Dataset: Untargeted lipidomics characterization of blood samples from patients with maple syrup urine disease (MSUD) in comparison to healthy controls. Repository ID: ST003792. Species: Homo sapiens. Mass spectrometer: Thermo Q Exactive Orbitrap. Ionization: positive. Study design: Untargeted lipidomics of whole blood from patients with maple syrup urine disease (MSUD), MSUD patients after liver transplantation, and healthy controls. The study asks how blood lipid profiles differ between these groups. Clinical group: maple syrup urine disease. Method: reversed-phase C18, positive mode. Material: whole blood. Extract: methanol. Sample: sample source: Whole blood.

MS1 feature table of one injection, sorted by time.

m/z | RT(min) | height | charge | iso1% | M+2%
799.630 | 2.47 | 5.9e4 | - | - | -
399.346 | 2.47 | 5.4e4 | - | - | -
734.250 | 2.47 | 4.9e4 | - | - | -
158.154 | 2.47 | 4.8e4 | - | - | -
152.107 | 2.47 | 4.6e4 | - | - | -
225.196 | 2.47 | 4.6e4 | - | - | -
163.075 | 2.47 | 4.1e4 | - | - | -
240.232 | 2.47 | 4.0e4 | - | - | -
335.221 | 2.47 | 4.0e4 | - | - | -
172.133 | 2.47 | 3.5e4 | - | - | -
241.086 | 2.47 | 3.5e4 | - | - | -
153.091 | 2.47 | 3.3e4 | - | - | -
674.230 | 2.47 | 3.2e4 | - | - | -
311.103 | 2.47 | 3.2e4 | - | - | -
255.159 | 2.47 | 3.1e4 | - | - | -
237.184 | 2.47 | 2.9e4 | - | - | -
181.133 | 2.47 | 2.6e4 | - | - | -
290.268 | 2.47 | 2.5e4 | - | - | -
601.518 | 2.50 | 1.7e5 | 1 | 47 | -
824.577 | 2.50 | 1.6e5 | - | - | -
885.546 | 2.50 | 1.3e5 | - | - | -
832.615 | 2.50 | 1.1e5 | 1 | 46 | 40
860.641 | 2.50 | 8.0e4 | - | - | -
343.295 | 2.50 | 6.4e4 | - | - | -
850.593 | 2.50 | 4.7e4 | - | - | -
326.253 | 2.50 | 3.2e4 | - | - | -
366.372 | 2.52 | 2.5e5 | 1 | 18 | -
491.383 | 2.52 | 1.2e5 | - | - | -
251.185 | 2.52 | 1.0e5 | - | - | -
293.195 | 2.52 | 3.4e4 | - | - | -
824.541 | 2.54 | 1.4e5 | 1 | 57 | -
794.531 | 2.54 | 9.0e4 | - | - | -
329.005 | 2.54 | 6.6e4 | - | - | -
419.351 | 2.54 | 5.1e4 | - | - | -
612.182 | 2.54 | 4.0e4 | - | - | -
219.174 | 2.56 | 2.2e5 | - | - | -
697.478 | 2.56 | 1.8e5 | - | - | -
826.592 | 2.56 | 1.8e5 | 1 | 48 | -
828.606 | 2.56 | 1.0e5 | 1 | 48 | -
803.659 | 2.56 | 8.4e4 | - | - | -
